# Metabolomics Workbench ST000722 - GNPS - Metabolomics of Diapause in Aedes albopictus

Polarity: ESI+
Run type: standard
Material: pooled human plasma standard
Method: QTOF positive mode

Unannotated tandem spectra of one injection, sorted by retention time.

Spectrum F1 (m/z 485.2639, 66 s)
-----
> 59.065;9
> 71.062;34
> 88.111;16
> 404.361;66
> 413.350;10
> 414.343;67
> 422.380;18
> 431.342;17
> 432.355;100
> 450.367;52
> 467.365;13
> 468.377;87
> 468.417;9
> 485.266;78
-----

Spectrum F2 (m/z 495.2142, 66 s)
-----
> 104.107;6
> 125.001;4
> 184.073;72
> 185.076;23
> 477.318;14
> 495.214;100
-----

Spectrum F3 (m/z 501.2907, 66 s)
-----
> 59.062;7
> 119.082;3
> 133.094;3
> 360.257;7
> 419.169;3
> 437.365;5
> 465.294;3
> 465.377;4
> 483.260;4
> 483.289;3
> 483.335;4
> 484.332;2
> 484.381;3
> 501.292;100
-----

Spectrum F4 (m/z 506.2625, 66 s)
-----
> 104.108;5
> 184.072;3
> 435.201;1
> 435.331;1
> 447.187;17
> 453.353;2
> 470.357;1
> 471.346;3
> 471.369;1
> 488.313;1
> 488.401;2
> 489.252;1
> 489.362;5
> 506.266;100
-----

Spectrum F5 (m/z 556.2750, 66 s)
-----
> 104.109;5
> 263.128;3
> 327.194;2
> 347.294;2
> 371.222;3
> 457.275;2
> 485.405;2
> 496.242;2
> 497.205;20
> 503.412;8
> 521.413;24
> 539.413;6
> 539.438;9
> 556.282;100
-----

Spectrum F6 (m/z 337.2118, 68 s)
-----
> 59.062;100
> 133.065;7
> 187.107;5
> 279.100;5
> 337.214;100
-----

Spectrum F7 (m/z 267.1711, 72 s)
-----
> 98.986;100
> 155.047;25
> 211.109;32
> 267.171;64
-----

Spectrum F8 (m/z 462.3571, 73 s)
-----
> 133.065;12
> 161.135;8
> 205.167;8
> 221.152;13
> 223.169;24
> 223.191;7
> 409.312;13
> 427.290;7
> 427.323;26
> 445.134;8
> 445.231;7
> 445.328;27
> 445.348;21
> 462.353;100
-----

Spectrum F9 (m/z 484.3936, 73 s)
-----
> 88.113;11
> 163.139;5
> 184.072;6
> 281.241;8
> 389.339;10
> 395.326;6
> 403.357;35
> 407.350;7
> 413.340;33
> 421.375;12
> 431.349;65
> 449.362;65
> 467.369;100
> 484.389;71
-----

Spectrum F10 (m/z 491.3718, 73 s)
-----
> 86.097;6
> 104.106;12
> 124.995;8
> 184.073;83
> 247.170;9
> 264.256;11
> 361.247;6
> 377.268;30
> 431.215;9
> 432.218;22
> 455.354;22
> 473.372;100
> 474.286;10
> 489.810;22
-----

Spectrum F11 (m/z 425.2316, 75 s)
-----
> 85.024;18
> 107.085;7
> 133.064;99
> 135.079;23
> 141.096;10
> 177.126;15
> 249.108;9
> 264.230;8
> 291.158;100
> 362.308;9
> 372.313;7
> 390.307;44
> 408.317;10
> 425.233;93
-----

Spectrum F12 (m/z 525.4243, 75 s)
-----
> 59.062;24
> 111.087;6
> 184.073;4
> 339.293;3
> 447.357;4
> 465.304;12
> 472.342;2
> 482.226;4
> 482.253;5
> 489.360;3
> 490.368;4
> 507.402;6
> 523.687;5
> 525.424;100
-----

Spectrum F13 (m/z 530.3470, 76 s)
-----
> 88.113;28
> 119.087;7
> 179.143;10
> 245.232;17
> 263.236;20
> 279.239;9
> 281.247;100
> 299.253;28
> 317.267;65
> 389.264;13
> 459.374;15
> 477.395;12
> 495.397;23
> 513.415;38
-----

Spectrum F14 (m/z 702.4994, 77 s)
-----
> 133.080;2
> 227.200;23
> 271.234;2
> 359.280;2
> 516.308;3
> 539.138;3
> 542.312;4
> 616.184;2
> 640.295;2
> 642.292;2
> 642.307;3
> 685.466;14
> 685.497;2
> 702.498;100
-----

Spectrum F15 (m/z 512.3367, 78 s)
-----
> 184.072;11
> 265.202;5
> 327.294;5
> 345.274;5
> 417.374;4
> 423.356;7
> 431.375;7
> 431.394;7
> 441.373;32
> 459.381;26
> 477.390;50
> 495.407;35
> 495.434;5
> 512.335;100
-----

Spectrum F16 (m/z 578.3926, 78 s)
-----
> 184.072;15
> 502.328;6
> 520.340;100
> 578.393;16
-----

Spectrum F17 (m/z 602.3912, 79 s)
-----
> 184.073;10
> 526.327;5
> 544.339;100
> 602.389;13
-----

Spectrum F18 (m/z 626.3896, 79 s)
-----
> 184.072;8
> 568.340;100
> 626.392;22
-----

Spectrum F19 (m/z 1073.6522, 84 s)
-----
> 483.246;5
> 520.341;9
> 542.321;24
> 543.315;4
> 544.336;6
> 545.337;2
> 558.294;7
> 559.305;4
> 560.296;3
> 566.320;11
> 582.289;3
> 1061.655;35
> 1062.650;5
> 1073.648;100
-----

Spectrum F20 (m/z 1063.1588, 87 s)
-----
> 104.107;1
> 184.072;1
> 483.249;4
> 484.252;3
> 485.256;1
> 520.339;10
> 521.348;1
> 542.319;17
> 543.323;15
> 544.336;13
> 1040.670;1
> 1060.272;2
> 1061.644;3
> 1063.157;100
-----

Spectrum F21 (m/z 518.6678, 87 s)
-----
> 146.981;25
> 313.273;40
> 459.249;100
-----

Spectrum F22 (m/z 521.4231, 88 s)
-----
> 86.097;5
> 104.107;25
> 105.110;8
> 125.000;7
> 184.073;100
> 185.076;35
> 338.277;6
> 503.333;68
> 519.687;6
-----

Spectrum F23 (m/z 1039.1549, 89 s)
-----
> 184.071;2
> 459.251;2
> 483.251;2
> 496.345;2
> 518.323;17
> 519.322;10
> 520.342;26
> 542.321;9
> 543.329;6
> 544.325;3
> 592.332;2
> 623.435;2
> 1036.358;2
> 1039.157;100
-----

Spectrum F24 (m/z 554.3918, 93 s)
-----
> 184.073;32
> 478.329;6
> 496.340;100
> 554.394;16
-----

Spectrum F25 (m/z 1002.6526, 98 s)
-----
> 496.338;6
> 510.354;1
> 518.322;3
> 534.293;1
> 754.990;1
> 991.673;18
> 992.671;3
> 1002.657;100
-----

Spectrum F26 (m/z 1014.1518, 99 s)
-----
> 459.247;27
> 460.249;6
> 518.320;100
> 519.323;47
> 1014.153;73
-----

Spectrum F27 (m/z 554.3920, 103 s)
-----
> 184.073;13
> 478.329;9
> 496.338;100
> 554.392;13
-----

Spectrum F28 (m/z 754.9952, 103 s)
-----
> 104.106;5
> 184.071;6
> 459.247;16
> 478.330;5
> 496.339;70
> 497.340;5
> 518.319;100
> 519.329;4
> 754.987;54
-----

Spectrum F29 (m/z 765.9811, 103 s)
-----
> 459.247;21
> 518.320;100
> 519.326;5
> 765.988;22
-----

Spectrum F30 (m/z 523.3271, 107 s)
-----
> 104.108;19
> 105.111;5
> 125.000;6
> 184.073;100
> 185.076;32
> 340.292;5
> 505.347;58
> 521.696;5
-----

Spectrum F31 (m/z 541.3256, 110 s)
-----
> 104.108;6
> 281.248;6
> 321.212;2
> 457.203;6
> 469.407;2
> 487.413;3
> 504.348;9
> 505.425;9
> 506.436;3
> 511.786;5
> 523.404;2
> 523.440;12
> 524.430;2
> 541.328;100
-----

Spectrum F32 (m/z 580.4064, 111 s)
-----
> 184.073;11
> 504.345;6
> 522.356;100
> 580.408;17
-----

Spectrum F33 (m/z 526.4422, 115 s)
-----
> 89.061;11
> 133.086;25
> 177.112;11
> 283.175;4
> 327.201;100
> 509.402;24
-----

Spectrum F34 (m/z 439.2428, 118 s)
-----
> 133.064;6
> 135.080;8
> 159.120;4
> 240.144;6
> 263.127;11
> 267.288;10
> 319.194;100
> 320.202;5
> 379.215;20
> 421.300;13
> 439.249;55
-----

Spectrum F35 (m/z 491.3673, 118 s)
-----
> 117.011;4
> 147.020;4
> 165.031;7
> 183.042;12
> 229.003;38
> 379.107;8
> 435.169;100
> 491.371;28
-----

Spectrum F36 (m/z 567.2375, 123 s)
-----
> 59.062;13
> 447.287;1
> 464.231;1
> 480.359;2
> 507.103;1
> 507.316;1
> 508.257;3
> 526.235;3
> 531.427;2
> 532.445;4
> 549.445;5
> 550.435;2
> 550.459;1
> 567.242;100
-----

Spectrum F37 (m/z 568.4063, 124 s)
-----
> 184.072;10
> 492.343;6
> 510.355;100
> 568.404;16
-----

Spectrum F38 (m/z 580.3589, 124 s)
-----
> 184.072;26
> 301.140;8
> 302.144;10
> 522.354;82
> 580.366;100
-----

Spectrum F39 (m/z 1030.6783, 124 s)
-----
> 104.110;2
> 504.343;3
> 505.332;1
> 510.353;8
> 520.306;1
> 532.337;19
> 533.343;3
> 534.338;6
> 548.304;6
> 550.320;2
> 553.262;2
> 560.316;2
> 570.335;1
> 1030.683;100
-----

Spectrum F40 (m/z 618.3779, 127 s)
-----
> 88.113;23
> 531.270;4
> 618.377;100
-----

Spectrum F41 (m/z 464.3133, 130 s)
-----
> 171.137;7
> 223.171;3
> 224.070;2
> 282.052;4
> 292.299;16
> 303.238;3
> 310.302;11
> 401.343;5
> 411.325;2
> 429.340;10
> 446.306;10
> 446.335;3
> 447.343;2
> 464.315;100
-----

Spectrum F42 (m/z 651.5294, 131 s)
-----
> 59.063;7
> 125.000;3
> 184.072;45
> 185.076;7
> 345.205;2
> 569.219;7
> 569.246;2
> 591.401;3
> 607.403;5
> 634.389;4
> 651.526;100
-----

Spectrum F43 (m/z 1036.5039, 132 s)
-----
> 397.202;4
> 506.363;7
> 531.273;100
> 547.270;6
> 548.297;52
> 1036.507;44
-----

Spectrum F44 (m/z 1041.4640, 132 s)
-----
> 510.355;14
> 511.360;13
> 553.253;100
> 1041.464;61
-----

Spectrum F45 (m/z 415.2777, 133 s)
-----
> 119.086;10
> 295.195;100
> 313.204;5
> 355.218;19
> 355.245;8
> 415.279;76
-----

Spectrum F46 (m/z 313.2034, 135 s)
-----
> 91.054;69
> 149.022;69
> 205.085;23
> 239.063;6
> 268.263;8
> 295.196;100
> 296.204;6
-----

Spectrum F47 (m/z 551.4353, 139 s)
-----
> 59.062;11
> 119.084;18
> 120.088;9
> 237.161;6
> 238.166;6
> 273.130;4
> 295.195;23
> 309.122;5
> 310.132;5
> 491.241;12
> 491.290;5
> 533.452;7
> 534.290;68
> 551.440;100
-----

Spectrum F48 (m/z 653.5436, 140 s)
-----
> 59.063;10
> 184.075;2
> 524.369;1
> 593.307;1
> 653.544;100
-----

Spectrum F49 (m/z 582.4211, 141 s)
-----
> 184.072;19
> 524.370;100
> 582.421;24
-----

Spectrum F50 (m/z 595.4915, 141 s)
-----
> 279.233;6
> 316.201;5
> 317.113;12
> 391.350;5
> 391.366;6
> 405.372;11
> 417.349;6
> 435.344;15
> 523.449;7
> 541.464;7
> 559.466;46
> 560.475;21
> 577.483;100
> 578.483;14
-----

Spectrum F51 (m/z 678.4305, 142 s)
-----
> 184.072;15
> 291.237;1
> 383.344;1
> 524.364;1
> 546.361;1
> 562.318;1
> 617.181;1
> 618.179;12
> 618.458;1
> 660.426;1
> 661.467;1
> 661.493;1
> 676.234;1
> 678.439;100
-----

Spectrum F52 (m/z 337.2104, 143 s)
-----
> 59.063;100
> 279.092;12
> 337.212;59
-----

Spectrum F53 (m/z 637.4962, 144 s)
-----
> 184.072;12
> 185.079;5
> 321.209;5
> 506.356;1
> 521.265;2
> 524.380;2
> 563.349;2
> 577.301;2
> 577.328;1
> 577.435;2
> 577.462;2
> 581.206;1
> 620.302;1
> 637.497;100
-----

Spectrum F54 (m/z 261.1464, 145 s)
-----
> 69.076;13
> 81.074;9
> 98.977;89
> 140.001;100
> 141.004;9
> 141.040;12
> 159.032;39
> 226.173;15
-----

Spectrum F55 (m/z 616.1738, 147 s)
-----
> 336.228;2
> 337.225;2
> 441.330;1
> 491.038;1
> 498.174;3
> 557.163;12
> 580.493;1
> 581.496;1
> 614.225;1
> 616.178;100
-----

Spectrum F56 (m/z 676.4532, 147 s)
-----
> 184.072;17
> 557.158;2
> 616.178;38
> 676.446;100
-----

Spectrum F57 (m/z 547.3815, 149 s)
-----
> 104.107;8
> 146.981;4
> 342.306;8
> 487.279;17
> 488.283;100
-----

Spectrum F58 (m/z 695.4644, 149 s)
-----
> 59.063;14
> 104.108;9
> 184.072;6
> 384.186;8
> 524.356;7
> 546.349;10
> 554.332;100
> 554.838;8
> 580.531;21
> 580.552;12
> 605.170;7
> 635.449;13
> 664.256;9
> 695.460;56
-----

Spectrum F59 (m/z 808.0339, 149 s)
-----
> 487.278;16
> 546.350;100
> 547.354;7
> 808.035;24
-----

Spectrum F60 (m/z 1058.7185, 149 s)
-----
> 524.371;6
> 546.355;4
> 562.321;1
> 1047.730;23
> 1048.725;4
> 1048.772;1
> 1058.715;100
-----

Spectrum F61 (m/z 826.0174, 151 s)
-----
> 531.272;7
> 543.342;100
> 543.845;19
> 546.355;7
> 808.499;5
> 826.019;29
-----

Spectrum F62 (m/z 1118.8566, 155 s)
-----
> 341.305;14
> 464.312;17
> 482.324;100
> 524.371;83
> 546.353;56
> 547.358;8
> 1053.726;4
-----

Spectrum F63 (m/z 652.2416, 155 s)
-----
> 184.074;89
> 185.084;8
> 186.072;6
> 411.316;6
> 429.093;6
> 539.057;9
> 562.303;5
> 579.212;10
> 579.227;24
> 579.250;5
> 634.385;5
> 635.287;100
> 635.437;18
> 637.305;8
-----

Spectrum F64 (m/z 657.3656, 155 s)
-----
> 528.183;5
> 583.251;10
> 584.249;30
> 637.301;6
> 638.307;6
> 639.309;4
> 640.313;100
-----

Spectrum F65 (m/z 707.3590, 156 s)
-----
> 71.062;19
> 184.073;2
> 317.110;1
> 429.236;6
> 524.384;1
> 546.356;1
> 581.234;2
> 637.298;5
> 647.298;2
> 647.315;2
> 654.338;3
> 672.151;2
> 705.079;1
> 707.356;100
-----

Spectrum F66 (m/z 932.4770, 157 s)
-----
> 581.239;12
> 637.304;100
> 654.330;47
> 932.481;11
-----

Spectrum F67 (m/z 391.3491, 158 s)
-----
> 149.023;100
> 167.033;13
> 279.158;8
-----

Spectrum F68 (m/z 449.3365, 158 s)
-----
> 59.062;100
> 403.357;49
> 413.346;25
> 414.345;12
> 431.350;46
> 431.385;16
-----

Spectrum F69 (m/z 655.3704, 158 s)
-----
> 525.179;5
> 526.182;11
> 581.241;11
> 582.243;33
> 637.302;5
> 638.305;100
-----

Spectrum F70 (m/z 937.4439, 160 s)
-----
> 301.141;36
> 659.285;100
> 937.438;84
-----

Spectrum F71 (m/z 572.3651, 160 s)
-----
> 104.108;3
> 146.981;1
> 295.232;1
> 425.317;7
> 501.375;1
> 501.445;1
> 501.472;2
> 513.294;24
> 519.463;3
> 554.337;1
> 572.370;100
-----

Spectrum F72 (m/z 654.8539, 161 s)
-----
> 337.022;6
> 393.085;6
> 525.179;18
> 526.181;6
> 581.240;58
> 582.244;26
> 637.302;100
> 638.307;78
-----

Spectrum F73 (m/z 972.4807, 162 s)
-----
> 581.241;16
> 637.303;100
> 638.309;13
> 654.330;36
> 972.478;26
-----

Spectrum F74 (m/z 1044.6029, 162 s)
-----
> 391.283;7
> 581.238;10
> 637.303;100
> 654.330;48
> 1044.603;29
-----

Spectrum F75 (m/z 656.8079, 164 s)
-----
> 527.186;8
> 581.245;9
> 582.253;7
> 583.249;34
> 637.308;20
> 639.311;100
> 640.316;13
> 656.809;5
-----

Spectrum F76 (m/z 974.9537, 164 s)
-----
> 581.239;16
> 637.308;100
> 638.295;8
> 640.339;4
> 654.332;22
> 656.357;4
> 659.287;69
> 660.280;5
> 966.443;5
> 974.961;73
-----

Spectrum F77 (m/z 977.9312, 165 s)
-----
> 165.099;4
> 546.353;6
> 547.360;3
> 553.237;2
> 617.477;3
> 619.483;8
> 659.286;56
> 659.332;4
> 659.785;3
> 660.255;5
> 660.298;27
> 919.445;4
> 977.944;100
-----

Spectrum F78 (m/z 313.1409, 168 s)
-----
> 91.055;84
> 149.024;100
> 205.088;29
> 239.084;8
> 240.149;5
-----

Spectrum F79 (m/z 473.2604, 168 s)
-----
> 59.064;16
> 88.112;2
> 301.128;4
> 324.313;2
> 413.271;16
> 414.278;5
> 473.262;100
-----

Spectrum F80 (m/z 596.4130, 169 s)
-----
> 137.059;7
> 403.355;37
> 427.358;4
> 525.467;9
> 543.384;4
> 543.474;25
> 560.466;6
> 561.487;100
> 578.491;19
> 579.502;27
-----

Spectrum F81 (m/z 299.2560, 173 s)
-----
> 67.055;9
> 81.071;12
> 123.074;9
> 130.937;62
> 152.029;13
> 175.150;18
> 186.996;35
> 243.056;17
> 245.219;8
> 263.232;28
> 281.239;100
> 282.213;9
> 282.283;32
> 299.253;51
-----

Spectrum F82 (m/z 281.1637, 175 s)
-----
> 98.975;4
> 121.026;6
> 122.035;8
> 123.033;5
> 149.022;58
> 150.026;84
> 151.028;100
> 205.082;6
> 206.085;10
> 207.092;18
> 239.150;5
> 263.240;8
> 281.163;34
-----

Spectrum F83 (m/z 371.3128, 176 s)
-----
> 59.063;34
> 71.088;8
> 73.049;9
> 101.058;10
> 111.045;20
> 129.054;65
> 147.065;19
> 241.181;17
> 259.185;15
> 266.997;55
> 268.966;15
> 354.357;15
> 355.069;100
> 371.316;77
-----

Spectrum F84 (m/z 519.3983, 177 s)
-----
> 129.103;4
> 239.162;21
> 281.040;3
> 281.056;4
> 303.233;6
> 381.296;3
> 382.293;7
> 382.307;3
> 415.044;4
> 442.317;2
> 460.239;6
> 475.366;4
> 475.393;3
> 519.396;100
-----

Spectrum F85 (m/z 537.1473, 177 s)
-----
> 104.113;10
> 223.059;20
> 223.071;17
> 266.998;21
> 281.051;39
> 281.126;7
> 297.083;13
> 355.068;75
> 371.100;100
> 477.263;19
> 481.149;21
> 481.173;5
> 519.159;7
> 537.152;19
-----

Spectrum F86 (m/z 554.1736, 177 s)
-----
> 207.033;9
> 223.062;28
> 266.999;19
> 281.052;21
> 297.084;6
> 355.071;71
> 371.101;100
> 519.141;5
> 537.149;11
> 554.174;30
-----

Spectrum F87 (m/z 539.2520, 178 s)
-----
> 104.105;7
> 159.080;24
> 175.013;7
> 184.072;33
> 185.072;9
> 231.077;7
> 357.063;5
> 373.097;8
> 483.195;16
> 504.405;10
> 521.372;23
> 521.406;5
> 522.424;36
> 539.256;100
-----

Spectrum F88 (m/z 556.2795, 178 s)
-----
> 223.064;18
> 225.060;13
> 268.996;13
> 281.050;11
> 283.049;14
> 355.072;23
> 356.069;17
> 357.067;67
> 371.096;35
> 372.101;25
> 373.100;100
> 539.147;13
> 539.255;65
> 556.272;9
-----

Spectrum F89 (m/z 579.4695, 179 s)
-----
> 59.062;7
> 301.141;65
> 543.476;4
> 561.487;13
> 579.475;100
-----

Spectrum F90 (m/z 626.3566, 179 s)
-----
> 88.112;16
> 167.069;5
> 341.022;1
> 415.362;1
> 431.386;5
> 433.361;21
> 609.282;2
> 609.402;22
> 609.426;2
> 609.480;2
> 626.363;100
-----

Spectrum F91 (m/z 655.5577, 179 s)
-----
> 59.062;8
> 525.171;3
> 526.185;6
> 581.236;5
> 582.247;21
> 638.308;69
> 655.562;100
-----
